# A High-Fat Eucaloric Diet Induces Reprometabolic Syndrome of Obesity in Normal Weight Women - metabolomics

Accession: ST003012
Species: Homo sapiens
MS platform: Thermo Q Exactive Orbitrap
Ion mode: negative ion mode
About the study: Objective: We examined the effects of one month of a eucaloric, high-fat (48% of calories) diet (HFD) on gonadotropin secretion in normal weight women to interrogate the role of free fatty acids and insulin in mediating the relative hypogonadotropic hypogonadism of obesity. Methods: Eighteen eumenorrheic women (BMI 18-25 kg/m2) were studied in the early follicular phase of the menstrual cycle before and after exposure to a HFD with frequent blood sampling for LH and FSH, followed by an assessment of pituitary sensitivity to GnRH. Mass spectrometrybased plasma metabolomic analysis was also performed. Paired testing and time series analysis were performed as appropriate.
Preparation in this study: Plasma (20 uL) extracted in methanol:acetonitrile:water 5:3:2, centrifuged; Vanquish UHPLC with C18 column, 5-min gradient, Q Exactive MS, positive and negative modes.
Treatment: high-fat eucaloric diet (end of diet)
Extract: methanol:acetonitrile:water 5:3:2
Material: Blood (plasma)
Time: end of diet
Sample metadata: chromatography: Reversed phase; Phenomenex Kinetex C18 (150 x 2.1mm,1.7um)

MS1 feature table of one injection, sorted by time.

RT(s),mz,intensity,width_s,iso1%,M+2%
34,332.480,8.0e4,1,-,-
34,517.990,7.2e4,2,-,-
34,182.056,6.4e4,4,-,-
34,308.099,6.3e4,2,-,-
34,173.081,6.1e4,3,-,-
35,129.018,4.5e5,6,-,-
35,147.029,4.1e5,5,-,-
35,354.986,3.3e5,2,-,-
35,462.990,2.9e5,3,39,74
35,156.865,2.5e5,3,-,-
35,328.485,2.5e5,2,-,-
35,160.061,2.2e5,4,-,-
35,164.835,2.2e5,2,-,-
35,108.918,2.1e5,3,-,-
35,432.976,1.9e5,3,-,-
35,305.977,1.8e5,3,-,-
35,190.892,1.7e5,3,-,-
35,192.889,1.6e5,3,-,-
35,688.997,1.5e5,4,67,-
35,331.481,1.4e5,2,-,-
35,180.859,1.4e5,3,-,-
35,369.984,1.4e5,4,-,-
35,91.965,1.3e5,3,-,-
35,375.985,1.3e5,4,-,-
35,383.485,1.3e5,2,-,-
35,434.972,1.2e5,2,-,-
35,116.003,1.2e5,3,-,-
35,411.984,1.2e5,2,-,-
35,485.978,1.1e5,2,-,-
35,189.040,1.1e5,2,-,-
35,417.946,1.1e5,3,-,-
35,177.859,1.0e5,3,-,-
35,118.000,1.0e5,2,-,-
35,382.485,9.5e4,2,-,-
35,174.860,9.5e4,3,-,-
35,762.949,9.5e4,3,-,-
35,487.975,8.9e4,2,-,-
35,172.842,5.3e5,2,-,-
35,154.927,5.0e5,3,-,-
35,195.050,4.1e5,3,-,-
35,157.862,2.8e5,4,-,-
35,724.975,2.6e5,4,30,-
35,182.031,2.6e5,2,-,-
35,290.993,2.2e5,4,-,-
35,176.836,1.8e5,2,-,-
35,125.000,1.8e5,2,-,-
35,286.026,1.7e5,3,-,-
35,96.921,1.7e5,3,-,-
35,151.873,1.4e5,3,-,-
35,760.951,1.4e5,3,-,-
35,168.831,1.2e5,2,-,-
35,200.931,1.1e5,2,-,-
35,198.934,1.0e5,2,-,-
35,366.985,7.8e4,2,-,-
35,335.982,7.6e4,1,-,-
35,173.842,6.6e4,1,-,-
35,330.016,5.4e4,2,-,-
35,401.954,4.4e5,2,-,-
35,185.056,4.2e5,7,-,-
35,165.837,3.8e5,2,-,-
35,91.002,3.6e5,3,-,-
35,165.040,3.6e5,4,-,-
35,154.868,3.3e5,4,-,-
35,163.839,3.3e5,2,-,-
35,130.050,2.3e5,2,-,-
35,156.924,1.6e5,3,-,-
35,349.006,1.5e5,2,-,-
35,140.011,1.5e5,1,-,-
35,181.000,1.4e5,3,-,-
35,139.025,1.1e5,2,-,-
35,710.980,1.0e5,1,-,-
35,443.920,8.1e4,2,-,-
35,210.931,7.0e4,3,-,-
35,441.924,6.8e4,2,-,-
35,175.839,6.7e4,1,-,-
35,176.981,6.7e4,2,-,-
35,142.025,6.1e4,3,-,-
35,151.050,5.4e4,2,-,-
36,166.012,5.2e5,1,-,-
36,224.979,5.1e5,1,-,-
36,137.873,4.1e5,1,-,-
36,266.947,4.0e5,1,-,-
36,548.000,4.0e5,1,-,-
36,296.038,4.0e5,2,-,-
36,199.010,3.1e5,2,-,-
36,206.031,3.0e5,1,-,-
36,112.998,2.7e5,2,-,-
36,139.870,2.5e5,1,-,-
36,226.976,2.4e5,5,-,-
36,124.014,2.3e5,2,-,-
36,102.018,2.1e5,7,-,-
36,187.009,2.1e5,2,-,-
36,187.041,2.1e5,1,-,-
36,403.951,1.7e5,2,-,-
36,264.998,1.5e5,1,-,-
36,463.954,1.3e5,4,-,-
36,172.946,1.3e5,2,-,-
36,144.029,1.2e5,7,-,-
36,217.003,1.1e5,1,-,-
36,96.019,1.1e5,3,-,-
36,112.014,1.1e5,2,-,-
36,121.013,9.1e4,2,-,-
36,155.045,8.8e4,6,-,-
36,152.936,8.7e4,3,-,-
36,150.887,7.7e4,4,-,-
36,65.997,5.9e4,4,-,-
36,132.056,5.5e4,2,-,-
36,138.066,5.3e4,3,-,-
36,178.061,5.3e4,2,-,-
36,159.040,4.4e4,2,-,-
36,132.899,4.8e5,2,-,-
36,157.061,4.7e5,2,-,-
36,82.028,4.5e5,3,-,-
36,69.008,3.9e5,3,-,-
36,136.050,3.8e5,8,-,-
36,122.035,3.8e5,5,-,-
36,73.028,3.7e5,2,-,-
36,125.034,3.7e5,6,-,-
36,95.024,3.6e5,3,-,-
36,201.025,3.6e5,2,-,-
36,84.008,3.5e5,6,-,-
36,150.889,3.4e5,1,-,-
36,146.982,3.3e5,1,-,-
36,107.024,3.3e5,3,-,-
36,127.000,3.2e5,2,-,-
36,362.065,3.1e5,1,-,-
36,99.924,3.0e5,2,-,-
36,108.019,2.9e5,4,-,-
36,98.965,2.8e5,2,-,-
36,209.045,2.5e5,2,-,-
36,110.035,2.4e5,3,-,-
36,112.984,2.2e5,2,-,-
36,114.018,2.2e5,8,-,-
36,165.004,1.9e5,1,-,-
36,140.045,1.7e5,8,-,-
36,96.008,1.7e5,9,-,-
36,134.035,1.6e5,5,-,-
36,129.029,1.6e5,8,-,-
36,198.028,1.6e5,1,-,-
36,142.050,1.5e5,2,-,-
36,90.018,1.5e5,2,-,-
36,121.039,1.5e5,3,-,-
36,171.027,1.4e5,1,-,-
36,143.045,1.4e5,4,-,-
36,88.003,1.4e5,8,-,-
36,157.011,1.4e5,1,-,-
36,148.051,1.4e5,6,-,-
36,234.976,1.4e5,2,-,-
36,257.984,1.4e5,2,-,-
36,110.023,1.3e5,3,-,-
36,118.898,1.3e5,2,-,-
36,100.039,1.3e5,2,-,-
36,123.055,1.2e5,3,-,-
36,139.001,1.1e5,2,-,-
36,138.030,1.0e5,7,-,-
36,189.087,1.0e5,2,-,-
36,97.003,1.0e5,3,-,-
36,185.962,9.5e4,1,-,-
36,126.030,9.5e4,7,-,-
36,112.039,9.3e4,5,-,-
36,235.974,9.3e4,1,-,-
36,151.006,8.7e4,3,-,-
36,84.019,8.4e4,2,-,-
36,138.889,8.4e4,1,-,-
36,166.061,8.0e4,4,-,-
36,118.040,7.9e4,4,-,-
36,127.014,7.7e4,6,-,-
36,130.040,7.5e4,3,-,-
36,126.018,7.4e4,3,-,-
36,343.047,7.3e4,1,-,-
36,111.055,6.5e4,2,-,-
36,112.003,6.3e4,4,-,-
36,213.879,6.2e4,2,-,-
36,150.030,5.9e4,5,-,-
36,120.019,5.8e4,4,-,-
36,122.023,5.0e4,3,-,-
36,171.138,4.2e4,2,-,-
36,118.013,4.1e4,2,-,-
36,356.099,5.3e5,1,-,-
36,181.050,5.2e5,1,-,-
36,135.970,3.6e5,2,-,-
36,100.998,3.2e5,3,-,-
36,321.966,3.2e5,2,-,-
36,260.024,2.5e5,2,-,-
36,153.018,2.3e5,1,-,-
36,376.089,2.2e5,1,-,-
36,181.036,1.9e5,1,-,-
36,144.011,1.5e5,1,-,-
36,187.097,1.4e5,1,-,-
36,152.886,1.4e5,1,-,-
36,156.894,1.4e5,54,-,-
36,159.893,1.3e5,52,-,-
36,160.892,1.3e5,53,-,-
36,171.077,1.3e5,1,-,-
36,99.007,1.0e5,4,-,-
36,84.989,1.0e5,1,-,-
36,124.039,9.8e4,1,-,-
36,158.892,9.4e4,7,-,-
36,125.023,8.5e4,1,-,-
36,323.964,8.5e4,2,-,-
